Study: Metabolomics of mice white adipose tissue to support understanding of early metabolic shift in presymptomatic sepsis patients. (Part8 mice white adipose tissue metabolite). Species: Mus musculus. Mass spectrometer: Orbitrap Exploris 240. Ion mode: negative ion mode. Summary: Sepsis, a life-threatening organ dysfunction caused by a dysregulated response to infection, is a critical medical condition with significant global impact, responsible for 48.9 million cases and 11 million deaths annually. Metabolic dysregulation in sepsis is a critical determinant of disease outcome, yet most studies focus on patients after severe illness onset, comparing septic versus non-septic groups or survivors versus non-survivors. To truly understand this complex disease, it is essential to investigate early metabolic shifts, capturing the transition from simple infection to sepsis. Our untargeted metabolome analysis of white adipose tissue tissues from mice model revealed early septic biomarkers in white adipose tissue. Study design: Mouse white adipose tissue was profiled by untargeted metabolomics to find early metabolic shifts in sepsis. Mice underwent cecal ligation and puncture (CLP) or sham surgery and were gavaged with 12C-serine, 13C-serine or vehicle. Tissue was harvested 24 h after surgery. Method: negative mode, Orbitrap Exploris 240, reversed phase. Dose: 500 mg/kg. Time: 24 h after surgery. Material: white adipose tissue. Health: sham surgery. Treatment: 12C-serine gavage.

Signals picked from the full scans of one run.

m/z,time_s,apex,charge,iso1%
162.933,817,4.1e4,-,-
550.799,817,4.0e4,-,-
171.947,817,3.9e4,-,-
597.790,817,3.7e4,-,-
259.872,817,3.5e4,-,-
225.799,817,3.4e4,-,-
158.939,817,3.4e4,-,-
538.801,817,3.0e4,-,-
174.961,817,2.7e4,-,-
407.879,817,5.1e4,-,-
276.896,817,4.1e4,-,-
778.710,817,3.9e4,-,-
246.908,817,3.7e4,-,-
611.718,817,3.7e4,-,-
455.787,817,3.6e4,-,-
284.878,817,3.5e4,-,-
145.924,817,3.5e4,-,-
134.988,817,3.0e4,-,-
369.877,817,3.0e4,-,-
204.897,817,2.8e4,-,-
417.849,818,4.5e4,-,-
256.921,818,3.4e4,-,-
176.949,819,3.9e4,-,-
594.838,819,3.8e4,-,-
488.779,819,3.7e4,-,-
337.876,819,3.1e4,-,-
333.864,819,2.8e4,-,-
102.934,820,8.9e4,-,-
318.798,820,4.7e4,-,-
452.923,820,3.5e4,-,-
669.749,820,3.5e4,-,-
748.725,820,3.4e4,-,-
314.848,820,2.8e4,-,-
248.922,820,2.8e4,-,-
347.841,820,2.8e4,-,-
124.891,821,4.7e4,-,-
181.907,821,3.5e4,-,-
147.935,821,3.5e4,-,-
191.946,821,3.4e4,-,-
141.936,821,3.2e4,-,-
130.984,821,3.0e4,-,-
193.997,821,2.7e4,-,-
224.909,821,4.9e4,-,-
657.717,821,3.2e4,-,-
451.808,822,3.7e4,-,-
319.890,822,3.6e4,-,-
394.818,822,3.5e4,-,-
348.839,822,3.2e4,-,-
117.000,822,3.0e4,-,-
262.858,823,4.0e4,-,-
450.843,823,2.9e4,-,-
219.951,823,1.1e5,-,-
182.902,823,4.1e4,-,-
206.855,823,3.7e4,-,-
426.829,823,3.7e4,-,-
321.872,823,3.4e4,-,-
214.880,823,3.2e4,-,-
134.988,823,3.0e4,-,-
157.863,824,3.6e4,-,-
320.833,824,3.4e4,-,-
579.812,824,3.3e4,-,-
290.890,824,3.2e4,-,-
146.942,824,2.9e4,-,-
202.929,825,3.1e4,-,-
641.776,825,3.0e4,-,-
398.887,825,4.2e4,-,-
238.859,825,3.3e4,-,-
495.791,825,2.7e4,-,-
328.891,825,2.7e4,-,-
130.940,825,2.7e4,-,-
175.959,826,3.6e4,-,-
293.179,826,3.2e4,-,-
171.947,826,3.2e4,-,-
208.977,826,3.2e4,-,-
606.788,826,3.0e4,-,-
171.879,827,5.0e4,-,-
312.837,827,4.5e4,-,-
114.949,827,3.8e4,-,-
216.870,827,3.6e4,-,-
189.940,827,3.5e4,-,-
227.887,827,3.0e4,-,-
219.951,827,8.8e4,-,-
159.887,827,4.1e4,-,-
141.936,827,2.7e4,-,-
271.874,828,3.3e4,-,-
248.922,828,3.2e4,-,-
756.739,828,3.1e4,-,-
557.871,828,4.5e4,-,-
426.103,828,3.8e4,-,-
285.853,828,3.0e4,-,-
233.890,829,5.0e4,-,-
556.720,829,3.7e4,-,-
454.135,829,3.5e4,-,-
131.944,829,2.9e4,-,-
181.977,830,2.9e4,-,-
292.883,830,3.8e4,-,-
181.908,830,3.6e4,-,-
482.811,830,3.1e4,-,-
369.878,830,3.0e4,-,-
250.900,830,2.8e4,-,-
550.799,830,2.7e4,-,-
407.879,831,4.2e4,-,-
123.911,831,3.5e4,-,-
538.801,831,3.5e4,-,-
187.097,831,3.1e4,-,-
260.902,832,3.3e4,-,-
264.889,832,2.9e4,-,-
192.890,832,3.7e4,-,-
507.876,832,3.3e4,-,-
744.784,832,2.8e4,-,-
318.872,832,2.8e4,-,-
102.934,833,1.0e5,-,-
790.696,833,3.7e4,-,-
186.888,833,3.7e4,-,-
544.818,833,3.2e4,-,-
306.859,833,3.2e4,-,-
750.724,833,2.9e4,-,-
327.906,834,4.4e4,-,-
218.952,834,4.3e4,-,-
147.939,834,3.6e4,-,-
262.858,834,3.5e4,-,-
168.836,834,3.5e4,-,-
466.796,834,3.5e4,-,-
816.711,834,3.1e4,-,-
193.997,834,2.7e4,-,-
468.816,834,4.2e4,-,-
328.890,834,3.3e4,-,-
219.951,835,1.1e5,-,-
617.768,835,3.3e4,-,-
174.952,835,3.1e4,-,-
527.808,835,2.7e4,-,-
173.876,836,3.2e4,-,-
679.704,836,3.2e4,-,-
403.850,836,3.1e4,-,-
588.821,836,3.1e4,-,-
344.864,836,3.0e4,-,-
227.887,836,3.0e4,-,-
209.928,836,2.9e4,-,-
404.955,836,2.8e4,-,-
200.859,836,1.3e5,-,-
496.790,836,5.1e4,-,-
266.896,836,4.8e4,-,-
142.929,836,4.4e4,-,-
284.878,836,4.1e4,-,-
131.944,836,4.0e4,-,-
414.851,836,3.5e4,-,-
235.827,836,3.1e4,-,-
261.881,836,2.9e4,-,-
656.715,837,1.2e5,-,-
209.923,837,9.0e4,-,-
102.933,837,7.7e4,-,-
251.938,837,3.9e4,-,-
493.820,837,2.7e4,-,-
437.814,838,3.0e4,-,-
451.808,838,4.0e4,-,-
191.946,838,3.6e4,-,-
517.779,838,3.3e4,-,-
248.922,838,3.2e4,-,-
236.920,839,3.7e4,-,-
187.873,839,3.3e4,-,-
208.977,839,3.3e4,-,-
667.704,839,3.2e4,-,-
544.818,840,4.1e4,-,-
312.172,840,4.0e4,-,-
119.033,840,2.9e4,-,-
219.950,840,9.6e4,-,-
539.825,840,3.7e4,-,-
522.777,840,3.6e4,-,-
351.905,840,3.0e4,-,-
216.870,841,4.2e4,-,-
114.949,841,3.4e4,-,-
306.908,841,3.3e4,-,-
597.789,841,3.3e4,-,-
498.849,841,2.7e4,-,-
102.934,842,7.2e4,-,-
462.877,842,6.0e4,-,-
104.929,842,5.5e4,-,-
660.824,842,5.2e4,-,-
203.074,842,3.2e4,-,-
193.839,842,3.1e4,-,-
180.919,842,2.9e4,-,-
130.984,842,2.9e4,-,-
507.876,842,2.7e4,-,-
308.863,842,3.7e4,-,-
538.826,842,3.6e4,-,-
118.993,842,3.5e4,-,-
519.778,842,3.5e4,-,-
147.942,842,3.3e4,-,-
330.899,842,3.1e4,-,-
343.893,842,3.0e4,-,-
271.874,843,3.7e4,-,-
186.934,844,4.2e4,-,-
616.768,844,4.1e4,-,-
657.718,844,3.1e4,-,-
134.988,844,3.0e4,-,-
336.846,844,2.8e4,-,-
294.880,844,4.0e4,-,-
158.893,844,3.3e4,-,-
292.883,844,3.2e4,-,-
89.941,845,3.4e4,-,-
557.813,845,3.2e4,-,-
290.890,845,2.9e4,-,-
264.889,846,3.6e4,-,-
466.796,846,3.0e4,-,-
208.977,846,3.0e4,-,-
189.940,846,2.8e4,-,-
219.951,846,1.3e5,-,-
346.864,846,4.9e4,-,-
212.921,846,4.9e4,-,-
244.884,846,4.2e4,-,-
328.890,846,3.6e4,-,-
306.924,846,3.6e4,-,-
102.934,848,7.5e4,-,-
517.779,848,4.2e4,-,-
474.781,848,4.2e4,-,-
256.868,848,3.7e4,-,-
168.836,848,3.5e4,-,-
679.704,848,3.5e4,-,-
256.921,848,3.0e4,-,-
218.868,848,2.7e4,-,-
228.897,848,3.4e4,-,-
186.113,848,3.0e4,-,-
193.997,848,3.0e4,-,-
766.694,848,2.7e4,-,-
146.884,849,3.6e4,-,-
433.871,849,3.2e4,-,-
100.953,849,2.8e4,-,-
209.919,850,4.1e4,-,-
561.865,850,3.8e4,-,-
402.851,850,2.9e4,-,-
116.907,850,2.7e4,-,-
218.952,850,4.5e4,-,-
117.000,850,3.7e4,-,-
450.843,850,3.5e4,-,-
328.891,850,3.3e4,-,-
378.845,850,2.8e4,-,-
147.947,851,5.1e4,-,-
162.933,851,4.9e4,-,-
251.915,851,3.5e4,-,-
119.033,851,2.7e4,-,-
556.720,852,3.9e4,-,-
206.855,852,3.9e4,-,-
553.876,852,3.3e4,-,-
451.808,852,3.2e4,-,-
320.834,852,2.9e4,-,-
159.878,852,2.9e4,-,-
616.769,852,3.9e4,-,-
414.851,853,4.3e4,-,-
544.818,853,3.9e4,-,-
141.936,853,3.8e4,-,-
398.887,853,3.5e4,-,-
123.911,853,3.0e4,-,-
214.880,854,3.1e4,-,-
102.934,854,7.3e4,-,-
576.863,854,4.0e4,-,-
530.792,854,3.9e4,-,-
722.793,854,3.5e4,-,-
582.881,854,3.4e4,-,-
157.863,854,3.3e4,-,-
333.864,854,3.3e4,-,-
238.858,854,2.7e4,-,-
165.844,855,4.1e4,-,-
463.890,855,3.7e4,-,-
186.888,855,3.2e4,-,-
221.842,856,2.8e4,-,-
538.826,856,2.8e4,-,-
507.876,856,2.7e4,-,-
138.899,856,2.7e4,-,-
397.138,856,2.6e4,-,-
318.891,856,4.4e4,-,-
624.707,856,3.9e4,-,-
276.896,856,3.3e4,-,-
343.893,856,3.3e4,-,-
535.807,856,3.2e4,-,-
146.942,856,3.0e4,-,-
673.742,857,4.2e4,-,-
407.879,857,3.4e4,-,-
522.777,857,3.4e4,-,-
173.876,857,3.2e4,-,-
128.871,857,3.0e4,-,-
488.779,857,3.0e4,-,-
136.872,858,3.7e4,-,-
793.691,859,3.9e4,-,-
187.098,859,3.3e4,-,-
305.870,859,4.1e4,-,-
333.864,859,2.9e4,-,-
336.846,859,2.8e4,-,-
102.934,860,7.5e4,-,-
118.993,860,4.1e4,-,-
748.723,860,3.9e4,-,-
466.794,860,3.7e4,-,-
482.811,860,3.0e4,-,-
385.163,860,2.7e4,-,-
327.906,860,2.7e4,-,-
312.836,861,5.5e4,-,-
142.929,861,4.2e4,-,-
201.867,861,3.6e4,-,-
132.923,861,3.4e4,-,-
426.829,861,3.4e4,-,-
452.923,861,3.2e4,-,-
325.907,861,4.0e4,-,-
101.981,861,3.4e4,-,-
250.884,862,3.8e4,-,-
130.984,862,3.6e4,-,-
192.890,862,3.5e4,-,-
195.855,862,3.4e4,-,-
437.814,862,3.3e4,-,-
186.853,862,2.9e4,-,-
462.878,863,6.6e4,-,-
164.895,863,4.2e4,-,-
306.924,863,3.4e4,-,-
320.834,863,3.3e4,-,-
174.961,863,2.8e4,-,-
238.858,863,2.7e4,-,-
503.156,863,5.5e4,-,-
330.899,863,3.8e4,-,-
131.944,863,3.6e4,-,-
442.152,863,3.6e4,-,-
475.196,864,7.8e4,-,-
473.191,864,6.5e4,-,-
471.201,864,3.8e4,-,-
431.260,864,3.2e4,-,-
342.825,864,2.9e4,-,-
575.125,865,6.5e4,-,-
445.239,865,5.9e4,-,-
461.216,865,4.7e4,-,-
419.240,865,4.4e4,-,-
502.156,865,3.4e4,-,-
340.203,865,2.7e4,-,-
497.156,865,5.4e4,-,-
440.155,865,5.2e4,-,-
414.851,865,3.6e4,-,-
134.875,865,3.6e4,-,-
191.946,865,3.3e4,-,-
404.954,865,3.3e4,-,-
616.768,865,2.8e4,-,-
450.184,866,1.3e5,-,-
444.106,866,5.7e4,-,-
112.988,866,4.5e4,-,-
553.876,866,4.4e4,-,-
505.157,866,3.6e4,-,-
182.902,866,3.5e4,-,-
141.936,866,3.2e4,-,-
542.179,866,2.8e4,-,-
306.908,866,2.8e4,-,-
223.902,867,1.3e5,-,-
470.198,867,1.0e5,-,-
402.164,867,9.7e4,-,-
487.170,867,7.8e4,-,-
538.187,867,4.6e4,-,-
385.164,867,4.5e4,-,-
507.876,867,4.2e4,-,-
501.155,867,4.2e4,-,-
319.890,867,4.1e4,-,-
410.198,867,4.0e4,-,-
89.941,867,3.7e4,-,-
189.889,867,3.6e4,-,-
146.884,867,3.6e4,-,-
162.934,867,3.4e4,-,-
587.126,867,3.0e4,-,-
444.879,867,3.0e4,-,-
363.882,867,2.7e4,-,-
227.887,867,2.7e4,-,-
454.135,867,1.4e5,-,-
456.132,867,8.5e4,-,-
633.167,867,6.3e4,-,-
209.919,867,5.1e4,-,-
452.181,867,4.9e4,-,-
472.198,867,3.2e4,-,-
256.921,867,2.9e4,-,-
624.707,867,2.9e4,-,-
712.459,868,5.3e4,-,-
305.870,868,3.3e4,-,-
236.920,868,2.9e4,-,-
494.816,868,2.7e4,-,-
155.897,869,4.6e4,-,-
174.952,869,4.2e4,-,-
464.803,869,4.1e4,-,-
611.717,869,3.7e4,-,-
289.895,869,3.6e4,-,-
178.904,869,3.5e4,-,-
293.179,869,3.5e4,-,-
251.914,869,3.4e4,-,-
344.864,869,2.8e4,-,-
157.881,869,2.7e4,-,-
446.103,869,6.7e4,-,-
538.801,869,3.5e4,-,-
264.889,869,3.5e4,-,-
594.838,869,3.2e4,-,-
644.851,869,3.0e4,-,-
193.840,869,2.8e4,-,-
500.156,870,4.4e4,-,-
117.000,870,4.4e4,-,-
565.096,870,4.3e4,-,-
216.870,870,3.5e4,-,-
367.877,870,3.4e4,-,-
597.791,870,3.2e4,-,-
535.807,870,3.1e4,-,-
790.694,870,3.0e4,-,-
306.859,870,3.0e4,-,-
